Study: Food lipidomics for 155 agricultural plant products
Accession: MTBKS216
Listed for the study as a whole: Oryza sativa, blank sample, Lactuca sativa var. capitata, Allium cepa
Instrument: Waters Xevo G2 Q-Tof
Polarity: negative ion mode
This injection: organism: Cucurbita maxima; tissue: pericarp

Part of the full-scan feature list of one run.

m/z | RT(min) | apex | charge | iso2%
182.8431 | 7.52 | 4.1e2 | - | -
187.9418 | 7.52 | 2.1e2 | - | -
1448.9783 | 7.52 | 2.0e2 | - | -
944.7743 | 7.53 | 4.8e2 | - | -
136.0538 | 7.53 | 2.1e2 | - | -
320.7141 | 7.53 | 5.0e2 | - | -
694.4622 | 7.53 | 3.8e2 | - | -
755.4310 | 7.53 | 3.8e2 | - | -
221.8387 | 7.53 | 2.6e2 | - | -
673.4949 | 7.53 | 2.5e2 | - | -
761.4328 | 7.54 | 2.4e2 | - | -
160.8409 | 7.54 | 6.2e2 | - | -
219.8476 | 7.54 | 3.5e2 | - | -
692.4310 | 7.55 | 3.8e2 | - | -
768.4262 | 7.55 | 2.6e2 | - | -
791.4377 | 7.55 | 2.6e2 | - | -
767.4347 | 7.55 | 2.2e2 | - | -
320.7159 | 7.57 | 4.7e2 | - | -
756.4510 | 7.57 | 3.9e2 | - | -
732.4591 | 7.57 | 2.3e2 | - | -
120.0546 | 7.57 | 2.0e2 | - | -
199.8039 | 7.58 | 4.4e2 | - | -
755.4322 | 7.58 | 2.9e2 | - | -
182.8376 | 7.59 | 2.8e2 | - | -
698.4961 | 7.59 | 2.4e2 | - | -
746.6097 | 7.59 | 2.1e2 | - | -
692.4342 | 7.59 | 6.5e2 | - | -
320.7219 | 7.59 | 4.8e2 | - | -
221.8418 | 7.59 | 3.6e2 | - | -
194.0811 | 7.59 | 2.8e2 | - | -
113.0001 | 7.59 | 2.2e2 | - | -
162.8370 | 7.60 | 4.4e2 | - | -
956.7581 | 7.60 | 3.0e2 | - | -
938.5543 | 7.61 | 2.2e2 | - | -
124.0465 | 7.61 | 2.2e2 | - | -
106.0420 | 7.61 | 2.2e2 | - | -
694.4556 | 7.61 | 5.1e2 | - | -
174.9570 | 7.61 | 2.3e2 | - | -
789.4088 | 7.62 | 3.0e2 | - | -
123.0551 | 7.62 | 2.3e2 | - | -
109.0372 | 7.62 | 5.9e2 | - | -
322.7144 | 7.62 | 4.5e2 | - | -
737.4330 | 7.62 | 2.0e2 | - | -
160.8428 | 7.62 | 3.1e2 | - | -
937.5469 | 7.62 | 1.9e2 | - | -
164.8380 | 7.63 | 2.1e2 | - | -
112.0415 | 7.63 | 4.1e2 | - | -
673.4754 | 7.63 | 2.4e2 | - | -
697.4865 | 7.64 | 5.5e2 | 1 | -
134.0392 | 7.64 | 2.9e2 | - | -
975.8228 | 7.64 | 2.5e2 | - | -
789.3941 | 7.65 | 3.4e2 | - | -
221.8420 | 7.66 | 4.3e2 | - | -
157.9323 | 7.66 | 2.0e2 | - | -
144.8779 | 7.66 | 5.4e2 | - | -
187.9426 | 7.67 | 3.5e2 | - | -
729.4200 | 7.67 | 2.0e2 | - | -
1447.9869 | 7.67 | 1.9e2 | - | -
695.4645 | 7.67 | 6.5e2 | - | -
123.0554 | 7.67 | 2.3e2 | - | -
320.7194 | 7.67 | 6.4e2 | - | -
672.4666 | 7.67 | 5.5e2 | - | -
754.4246 | 7.67 | 4.7e2 | - | -
324.7183 | 7.68 | 2.8e2 | - | -
127.0524 | 7.68 | 2.2e2 | - | -
130.0421 | 7.69 | 2.5e2 | - | -
257.8207 | 7.69 | 3.8e2 | - | -
322.7128 | 7.69 | 3.1e2 | - | -
134.0351 | 7.69 | 2.4e2 | - | -
673.4818 | 7.69 | 2.0e2 | - | -
699.4969 | 7.70 | 3.4e2 | - | -
802.5775 | 7.70 | 2.7e2 | - | -
737.4194 | 7.70 | 2.4e2 | - | -
793.4505 | 7.70 | 2.0e2 | - | -
199.8063 | 7.70 | 5.4e2 | - | -
729.4370 | 7.70 | 2.4e2 | - | -
195.8101 | 7.71 | 5.8e2 | - | -
698.4846 | 7.71 | 5.2e2 | - | -
949.7679 | 7.71 | 3.4e2 | - | -
324.7143 | 7.71 | 3.0e2 | - | -
727.4043 | 7.71 | 2.6e2 | - | -
694.4576 | 7.72 | 3.8e2 | - | -
137.0284 | 7.72 | 3.2e2 | - | -
767.4170 | 7.72 | 5.5e2 | - | -
106.0389 | 7.72 | 2.2e2 | - | -
144.8825 | 7.73 | 3.8e2 | - | -
957.7691 | 7.74 | 5.0e2 | - | -
219.8450 | 7.75 | 4.2e2 | - | -
142.8840 | 7.75 | 4.1e2 | - | -
160.8446 | 7.75 | 3.9e2 | - | -
106.0431 | 7.75 | 2.2e2 | - | -
695.4726 | 7.76 | 5.6e2 | - | -
137.0337 | 7.76 | 2.3e2 | - | -
124.0502 | 7.76 | 2.0e2 | - | -
615.5090 | 7.76 | 4.8e2 | - | -
732.4363 | 7.76 | 2.0e2 | - | -
234.8686 | 7.77 | 3.7e2 | - | -
142.8807 | 7.77 | 2.8e2 | - | -
1263.9598 | 7.77 | 2.4e2 | - | -
127.0519 | 7.78 | 6.2e2 | - | -
160.8418 | 7.78 | 3.8e2 | - | -
811.3864 | 7.78 | 2.5e2 | - | -
485.2883 | 7.78 | 2.3e2 | - | -
138.0245 | 7.78 | 1.9e2 | - | -
751.6270 | 7.78 | 4.4e2 | - | -
221.8434 | 7.78 | 2.8e2 | - | -
124.0540 | 7.79 | 1.9e2 | - | -
969.8022 | 7.80 | 6.0e2 | - | -
729.4212 | 7.80 | 4.2e2 | - | -
162.8392 | 7.80 | 2.5e2 | - | -
751.6414 | 7.82 | 5.7e2 | - | -
705.4580 | 7.82 | 4.4e2 | - | -
142.8765 | 7.83 | 3.3e2 | - | -
737.4316 | 7.83 | 3.2e2 | - | -
756.4447 | 7.84 | 2.6e2 | - | -
952.5176 | 7.85 | 3.0e2 | - | -
255.8242 | 7.85 | 2.0e2 | - | -
219.8448 | 7.86 | 5.2e2 | - | -
767.4103 | 7.86 | 3.1e2 | - | -
123.0554 | 7.86 | 3.0e2 | - | -
106.0411 | 7.86 | 2.8e2 | - | -
150.0675 | 7.86 | 2.2e2 | - | -
204.9377 | 7.86 | 1.9e2 | - | -
195.8103 | 7.86 | 7.0e2 | - | -
673.4840 | 7.87 | 2.7e2 | - | -
754.4238 | 7.87 | 2.2e2 | - | -
121.0414 | 7.87 | 2.5e2 | - | -
663.6169 | 7.88 | 2.7e2 | - | -
144.8787 | 7.88 | 4.3e2 | - | -
695.4686 | 7.88 | 7.0e2 | - | -
219.8513 | 7.88 | 4.3e2 | - | -
127.0492 | 7.89 | 1.9e2 | - | -
142.8844 | 7.90 | 4.1e2 | - | -
124.0510 | 7.91 | 2.1e2 | - | -
727.4212 | 7.91 | 4.6e2 | - | -
698.4833 | 7.91 | 3.0e2 | - | -
136.0514 | 7.91 | 3.2e2 | - | -
729.4239 | 7.91 | 2.6e2 | - | -
219.8438 | 7.92 | 5.7e2 | - | -
124.0551 | 7.92 | 2.1e2 | - | -
732.4360 | 7.93 | 3.3e2 | - | -
137.0055 | 7.93 | 2.8e2 | - | -
195.8099 | 7.93 | 6.5e2 | - | -
221.8468 | 7.94 | 3.3e2 | - | -
322.7155 | 7.94 | 3.4e2 | - | -
672.4693 | 7.94 | 5.5e2 | - | -
160.8433 | 7.95 | 2.6e2 | - | -
148.0547 | 7.95 | 2.0e2 | - | -
937.5299 | 7.95 | 3.0e2 | - | -
748.6039 | 7.96 | 4.0e2 | - | -
938.5404 | 7.96 | 3.7e2 | - | -
962.7629 | 7.96 | 2.9e2 | - | -
738.4629 | 7.96 | 2.0e2 | - | -
673.4702 | 7.96 | 2.0e2 | - | -
142.8810 | 7.96 | 3.4e2 | - | -
789.4048 | 7.96 | 2.8e2 | - | -
138.0181 | 7.96 | 2.3e2 | - | -
729.4157 | 7.97 | 4.4e2 | - | -
694.4596 | 7.97 | 3.6e2 | - | -
221.8448 | 7.97 | 2.0e2 | - | -
144.8819 | 7.98 | 5.2e2 | - | -
696.4720 | 7.98 | 3.0e2 | - | -
727.4273 | 7.98 | 2.2e2 | - | -
699.5017 | 7.98 | 2.1e2 | - | -
134.0388 | 7.99 | 2.8e2 | - | -
802.5617 | 7.99 | 2.3e2 | - | -
195.8132 | 7.99 | 6.9e2 | - | -
201.8011 | 7.99 | 2.9e2 | - | -
769.4387 | 7.99 | 2.9e2 | - | -
938.5630 | 7.99 | 2.9e2 | - | -
286.7620 | 7.99 | 1.8e2 | - | -
142.8856 | 7.99 | 5.3e2 | - | -
322.7204 | 7.99 | 4.4e2 | - | -
127.0494 | 7.99 | 2.2e2 | - | -
324.7152 | 7.99 | 2.2e2 | - | -
145.0512 | 8.00 | 2.9e2 | - | -
737.4321 | 8.00 | 2.6e2 | - | -
162.8390 | 8.00 | 2.4e2 | - | -
160.8428 | 8.00 | 2.3e2 | - | -
167.8794 | 8.00 | 2.3e2 | - | -
694.4517 | 8.00 | 3.5e2 | - | -
187.9387 | 8.00 | 2.9e2 | - | -
696.4622 | 8.00 | 2.0e2 | - | -
756.4489 | 8.01 | 2.8e2 | - | -
697.4806 | 8.01 | 5.6e2 | - | -
792.4172 | 8.02 | 2.0e2 | - | -
694.4614 | 8.02 | 5.0e2 | - | -
1266.9900 | 8.02 | 2.0e2 | - | -
692.4324 | 8.03 | 6.0e2 | - | -
729.4058 | 8.04 | 3.6e2 | - | -
767.4126 | 8.04 | 3.0e2 | - | -
219.8474 | 8.04 | 2.4e2 | - | -
754.4372 | 8.04 | 2.4e2 | - | -
123.0578 | 8.04 | 2.2e2 | - | -
792.4341 | 8.04 | 2.0e2 | - | -
672.4693 | 8.05 | 4.5e2 | - | -
767.4241 | 8.05 | 3.8e2 | - | -
762.6414 | 8.05 | 3.1e2 | - | -
769.4282 | 8.05 | 2.4e2 | - | -
100.9351 | 8.06 | 2.9e2 | - | -
727.4093 | 8.06 | 2.4e2 | - | -
124.0549 | 8.07 | 3.2e2 | - | -
136.0500 | 8.07 | 2.3e2 | - | -
162.8418 | 8.07 | 2.0e2 | - | -
167.8800 | 8.07 | 2.2e2 | - | -
106.0389 | 8.08 | 3.6e2 | - | -
694.4495 | 8.08 | 3.0e2 | - | -
811.3944 | 8.08 | 2.1e2 | - | -
320.7150 | 8.09 | 3.7e2 | - | -
756.4423 | 8.09 | 2.7e2 | - | -
219.8444 | 8.09 | 4.2e2 | - | -
767.4098 | 8.09 | 2.9e2 | - | -
737.4310 | 8.09 | 2.4e2 | - | -
937.5272 | 8.09 | 2.3e2 | - | -
952.5141 | 8.09 | 2.0e2 | - | -
728.4108 | 8.09 | 1.9e2 | - | -
255.8250 | 8.10 | 3.1e2 | - | -
187.9419 | 8.10 | 2.5e2 | - | -
324.7184 | 8.10 | 2.5e2 | - | -
732.4383 | 8.10 | 2.6e2 | - | -
239.0648 | 8.10 | 2.0e2 | - | -
127.0544 | 8.10 | 2.9e2 | - | -
699.4837 | 8.10 | 2.7e2 | - | -
769.4402 | 8.11 | 2.0e2 | - | -
160.8441 | 8.12 | 2.5e2 | - | -
142.8820 | 8.12 | 4.0e2 | - | -
938.5538 | 8.12 | 2.3e2 | - | -
768.4184 | 8.12 | 1.9e2 | - | -
106.0394 | 8.13 | 3.4e2 | - | -
134.0381 | 8.13 | 4.9e2 | - | -
789.4021 | 8.14 | 5.3e2 | - | -
219.8493 | 8.14 | 3.6e2 | - | -
123.0569 | 8.14 | 3.2e2 | - | -
486.2939 | 8.14 | 2.2e2 | - | -
226.8984 | 8.14 | 2.2e2 | - | -
199.8064 | 8.15 | 5.0e2 | - | -
694.4499 | 8.15 | 6.5e2 | - | -
754.4262 | 8.15 | 3.4e2 | - | -
195.8123 | 8.15 | 6.7e2 | - | -
127.0491 | 8.16 | 5.5e2 | - | -
938.5347 | 8.16 | 3.2e2 | - | -
790.4018 | 8.16 | 2.5e2 | - | -
160.8416 | 8.16 | 2.1e2 | - | -
138.0238 | 8.16 | 2.0e2 | - | -
986.8147 | 8.16 | 1.9e2 | - | -
430.6349 | 8.16 | 2.0e2 | - | -
749.3804 | 8.17 | 3.3e2 | - | -
231.9329 | 8.17 | 3.0e2 | - | -
985.7927 | 8.17 | 2.2e2 | - | -
257.8178 | 8.18 | 2.8e2 | - | -
672.4634 | 8.18 | 5.0e2 | - | -
756.4333 | 8.18 | 5.0e2 | - | -
106.0460 | 8.18 | 4.1e2 | - | -
201.9654 | 8.18 | 2.0e2 | - | -
322.7147 | 8.19 | 3.4e2 | - | -
697.4831 | 8.19 | 4.6e2 | - | -
1267.9420 | 8.19 | 3.0e2 | - | -
951.5190 | 8.20 | 4.1e2 | - | -
120.0573 | 8.20 | 2.9e2 | - | -
127.0538 | 8.20 | 2.0e2 | - | -
219.8474 | 8.20 | 3.3e2 | - | -
144.8845 | 8.20 | 3.2e2 | - | -
767.4276 | 8.20 | 2.1e2 | - | -
697.4732 | 8.20 | 4.8e2 | - | -
729.4221 | 8.21 | 7.0e2 | - | -
123.0576 | 8.21 | 2.8e2 | - | -
142.8853 | 8.21 | 2.6e2 | - | -
136.0508 | 8.21 | 2.5e2 | - | -
729.4387 | 8.22 | 2.2e2 | - | -
698.4909 | 8.22 | 3.6e2 | 1 | -
951.5197 | 8.22 | 1.9e2 | - | -
738.4461 | 8.23 | 2.4e2 | - | -
791.4220 | 8.23 | 3.6e2 | - | -
187.9420 | 8.23 | 2.6e2 | - | -
937.5419 | 8.23 | 2.5e2 | - | -
485.2788 | 8.23 | 2.5e2 | - | -
697.4820 | 8.23 | 4.5e2 | - | -
288.7559 | 8.24 | 3.1e2 | - | -
219.8444 | 8.24 | 3.0e2 | - | -
734.4606 | 8.24 | 2.1e2 | - | -
199.8027 | 8.24 | 3.6e2 | - | -
195.8096 | 8.25 | 5.4e2 | - | -
144.8844 | 8.25 | 5.0e2 | - | -
221.8418 | 8.25 | 3.6e2 | - | -
694.4578 | 8.27 | 5.4e2 | - | -
790.4102 | 8.27 | 2.1e2 | - | -
692.4419 | 8.27 | 3.5e2 | - | -
100.9342 | 8.28 | 2.3e2 | - | -
106.0429 | 8.28 | 3.3e2 | - | -
199.8044 | 8.28 | 4.6e2 | - | -
698.4851 | 8.28 | 2.8e2 | 1 | -
754.4409 | 8.28 | 2.5e2 | - | -
121.0399 | 8.28 | 1.9e2 | - | -
137.0333 | 8.29 | 2.8e2 | - | -
320.7125 | 8.29 | 3.9e2 | - | -
767.4202 | 8.30 | 4.9e2 | 1 | -
181.9375 | 8.30 | 2.2e2 | - | -
201.9588 | 8.30 | 2.2e2 | - | -
109.0396 | 8.30 | 7.3e2 | - | -
694.4527 | 8.30 | 3.0e2 | - | -
692.4443 | 8.31 | 6.8e2 | - | -
286.7567 | 8.31 | 2.1e2 | - | -
139.0074 | 8.31 | 1.9e2 | - | -
324.7178 | 8.31 | 1.9e2 | - | -
144.8785 | 8.32 | 3.8e2 | - | -
142.8821 | 8.32 | 3.1e2 | - | -
377.2732 | 8.32 | 2.6e2 | - | -
162.8424 | 8.33 | 3.2e2 | - | -
320.7234 | 8.33 | 3.5e2 | - | -
124.0489 | 8.33 | 2.0e2 | - | -
696.4693 | 8.33 | 4.3e2 | - | -
199.8074 | 8.33 | 4.1e2 | - | -
123.0593 | 8.33 | 3.0e2 | - | -
136.0522 | 8.33 | 2.4e2 | - | -
729.4198 | 8.33 | 2.0e2 | - | -
697.4863 | 8.34 | 5.6e2 | - | -
144.8822 | 8.34 | 3.4e2 | - | -
694.4641 | 8.34 | 3.9e2 | - | -
122.0374 | 8.34 | 2.6e2 | - | -
767.4138 | 8.35 | 3.7e2 | - | -
231.9303 | 8.35 | 3.4e2 | - | -
696.4839 | 8.35 | 2.6e2 | - | -
673.4846 | 8.35 | 2.8e2 | - | -
938.5368 | 8.35 | 2.6e2 | - | -
195.8114 | 8.36 | 4.6e2 | - | -
692.4407 | 8.36 | 4.2e2 | - | -
197.8076 | 8.36 | 6.3e2 | - | -
160.8385 | 8.36 | 2.0e2 | - | -
727.4045 | 8.36 | 4.5e2 | - | -
732.4532 | 8.37 | 3.5e2 | - | -
134.0402 | 8.37 | 2.7e2 | - | -
672.4640 | 8.38 | 7.0e2 | - | -
106.0393 | 8.38 | 2.2e2 | - | -
1012.8018 | 8.38 | 2.0e2 | - | -
221.8451 | 8.38 | 3.4e2 | - | -
937.5385 | 8.38 | 1.8e2 | - | -
767.4309 | 8.38 | 4.4e2 | - | -
692.4477 | 8.39 | 4.9e2 | - | -
791.4145 | 8.39 | 2.6e2 | - | -
696.4611 | 8.39 | 3.5e2 | - | -
698.4905 | 8.40 | 3.5e2 | - | -
226.8997 | 8.40 | 2.0e2 | - | -
1021.8257 | 8.40 | 3.2e2 | 1 | -
939.5213 | 8.40 | 2.6e2 | - | -
110.0423 | 8.42 | 3.8e2 | - | -
199.8100 | 8.42 | 3.5e2 | - | -
698.4809 | 8.42 | 3.3e2 | - | -
485.2923 | 8.42 | 3.0e2 | - | -
324.7151 | 8.42 | 2.7e2 | - | -
127.0504 | 8.42 | 3.9e2 | - | -
142.8865 | 8.42 | 2.2e2 | - | -
320.7144 | 8.43 | 5.3e2 | - | -
694.4525 | 8.43 | 4.6e2 | - | -
162.8397 | 8.44 | 6.3e2 | - | -
915.3958 | 8.44 | 4.7e2 | - | -
146.8826 | 8.44 | 2.9e2 | - | -
106.0423 | 8.44 | 2.9e2 | - | -
673.4789 | 8.44 | 2.9e2 | - | -
139.0108 | 8.44 | 2.1e2 | - | -
1295.9653 | 8.44 | 1.8e2 | - | -
199.7998 | 8.45 | 5.2e2 | - | -
322.7203 | 8.45 | 3.5e2 | - | -
767.4077 | 8.45 | 3.4e2 | - | -
124.0534 | 8.45 | 3.2e2 | - | -
696.4697 | 8.45 | 3.2e2 | - | -
110.0383 | 8.45 | 4.9e2 | - | -
732.4455 | 8.45 | 3.1e2 | - | -
120.0572 | 8.46 | 2.2e2 | - | -
121.0294 | 8.46 | 2.0e2 | - | -
148.0537 | 8.46 | 2.0e2 | - | -
146.9641 | 8.46 | 4.1e2 | - | -
221.8434 | 8.46 | 3.5e2 | - | -
691.4451 | 8.47 | 7.4e2 | - | -
937.5382 | 8.47 | 4.2e2 | - | -
791.4114 | 8.47 | 1.9e2 | - | -
138.0182 | 8.47 | 1.9e2 | - | -
320.7170 | 8.48 | 2.8e2 | - | -
123.0558 | 8.48 | 3.6e2 | - | -
199.8057 | 8.48 | 3.5e2 | - | -
673.4762 | 8.48 | 3.0e2 | - | -
754.4242 | 8.49 | 4.1e2 | - | -
672.4601 | 8.49 | 3.0e2 | - | -
146.9665 | 8.50 | 2.5e2 | - | -
162.8413 | 8.50 | 6.5e2 | - | -
187.9429 | 8.51 | 3.6e2 | - | -
160.8426 | 8.51 | 3.8e2 | - | -
754.4392 | 8.51 | 3.5e2 | - | -
698.4855 | 8.51 | 1.9e2 | - | -
146.8804 | 8.51 | 1.9e2 | - | -
699.5029 | 8.52 | 3.7e2 | - | -
134.0370 | 8.52 | 2.8e2 | - | -
127.0543 | 8.52 | 5.6e2 | - | -
789.4004 | 8.52 | 3.6e2 | - | -
737.4264 | 8.52 | 2.6e2 | - | -
146.9692 | 8.52 | 3.0e2 | - | -
692.4480 | 8.53 | 4.4e2 | - | -
142.8862 | 8.54 | 7.4e2 | - | -
697.4878 | 8.55 | 4.7e2 | - | -
187.9512 | 8.55 | 3.5e2 | - | -
100.9335 | 8.55 | 2.8e2 | - | -
